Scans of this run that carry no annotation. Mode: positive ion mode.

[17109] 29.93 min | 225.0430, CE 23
strong (>30%): 140.1706 173.8911 188.1288 225.0430

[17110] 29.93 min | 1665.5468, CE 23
strong (>30%): 153.1792 287.6430 361.3132 429.2585 442.8755 532.0421 1175.8898

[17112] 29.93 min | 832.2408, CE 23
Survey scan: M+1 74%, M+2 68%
strong (>30%): 299.0620 355.0698
medium (5-30%): 109.1228 203.9791 221.0832 230.8597 235.2431 239.0959 272.9409 280.7014 281.0522 415.0368 429.0883 792.3198

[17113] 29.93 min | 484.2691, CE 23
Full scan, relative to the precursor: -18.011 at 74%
strong (>30%): 77.9379 109.9271 125.0996 142.0084 217.8287 422.7448 484.2743

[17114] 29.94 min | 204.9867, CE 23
strong (>30%): 204.9867
medium (5-30%): 117.0436 121.0904 143.0430

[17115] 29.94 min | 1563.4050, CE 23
strong (>30%): 160.2630 164.3052 169.9548 192.7285 198.3103 272.8723 295.6890 330.8119 340.2153 683.1682 724.8596 1070.4604 1104.4364 1115.8405 1123.3478 1361.2351 1416.5327

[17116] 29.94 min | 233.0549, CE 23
strong (>30%): 233.0544
medium (5-30%): 50.9966 54.0489 120.0221 183.0241

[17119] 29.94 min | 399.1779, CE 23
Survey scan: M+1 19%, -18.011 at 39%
strong (>30%): 399.1777
weak (<5%): 86.9228 96.0992 236.2550 278.0969

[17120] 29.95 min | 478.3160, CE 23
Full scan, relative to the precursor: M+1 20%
strong (>30%): 54.9926 63.8976 65.0301 103.9741 298.0536 310.6717 390.8847

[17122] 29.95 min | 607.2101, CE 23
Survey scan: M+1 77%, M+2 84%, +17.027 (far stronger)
strong (>30%): 65.0328 67.0256 100.9256 109.8692 196.9011 395.7307 443.7656

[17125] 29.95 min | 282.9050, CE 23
strong (>30%): 175.0142 202.0887 242.3033

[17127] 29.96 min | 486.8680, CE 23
strong (>30%): 265.1852 273.8524 310.3065 458.1789

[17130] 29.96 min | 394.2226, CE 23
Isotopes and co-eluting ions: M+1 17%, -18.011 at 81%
strong (>30%): 51.0357 61.0599 239.0110 302.8075 358.4239

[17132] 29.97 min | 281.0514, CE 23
strong (>30%): 68.4184 81.0483 88.8172 93.3667 200.3098 281.0508

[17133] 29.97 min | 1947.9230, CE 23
strong (>30%): 151.2357 157.1350 204.8402 254.9381 254.9554 327.8869 352.0201 553.9045 605.2047 952.7019 961.6920

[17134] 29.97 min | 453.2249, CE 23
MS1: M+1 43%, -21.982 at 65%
strong (>30%): 51.9113 129.9127 269.9382 453.2255

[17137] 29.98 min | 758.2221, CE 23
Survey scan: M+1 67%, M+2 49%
strong (>30%): 281.0510 299.0618 355.0699 359.0284 415.0370 429.0891 503.1078
medium (5-30%): 149.0450 167.0555 221.0848 225.0435 239.0949 295.1042 341.0194
weak (<5%): 127.0396 163.1750 178.1583 353.8134 362.9422 412.4283 445.1211 475.0016 587.6382

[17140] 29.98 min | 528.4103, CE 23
strong (>30%): 87.0451 98.0159 132.8269 210.7617 472.7243

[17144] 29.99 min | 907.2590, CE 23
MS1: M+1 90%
strong (>30%): 202.0658 275.1983 387.1748 479.7912 603.8225 622.9769 803.5214

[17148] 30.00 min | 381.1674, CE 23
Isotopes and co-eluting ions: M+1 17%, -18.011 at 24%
strong (>30%): 381.1670
medium (5-30%): 173.9844 200.8378 373.7397

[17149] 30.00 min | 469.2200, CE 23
strong (>30%): 118.8804 121.9057 282.3469 294.2480 433.3134 469.2200

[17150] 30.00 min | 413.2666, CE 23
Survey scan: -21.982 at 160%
strong (>30%): 413.2656
medium (5-30%): 51.8971 126.9463 141.0476 153.0325 166.0792 383.9248 397.8225

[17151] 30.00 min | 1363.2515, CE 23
strong (>30%): 158.5949 196.5986 237.9222 253.3226 1307.0304

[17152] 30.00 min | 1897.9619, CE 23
strong (>30%): 311.9111 563.5554 579.8464

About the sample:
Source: Homo sapiens
Instrument: Thermo Orbitrap Exploris 240
Time: 48 hours post infection
Strain: HFF-hTERT fibroblasts
Treatment: HCMV infection (TB40/E-GFP)
Material: cultured fibroblast cells
Sample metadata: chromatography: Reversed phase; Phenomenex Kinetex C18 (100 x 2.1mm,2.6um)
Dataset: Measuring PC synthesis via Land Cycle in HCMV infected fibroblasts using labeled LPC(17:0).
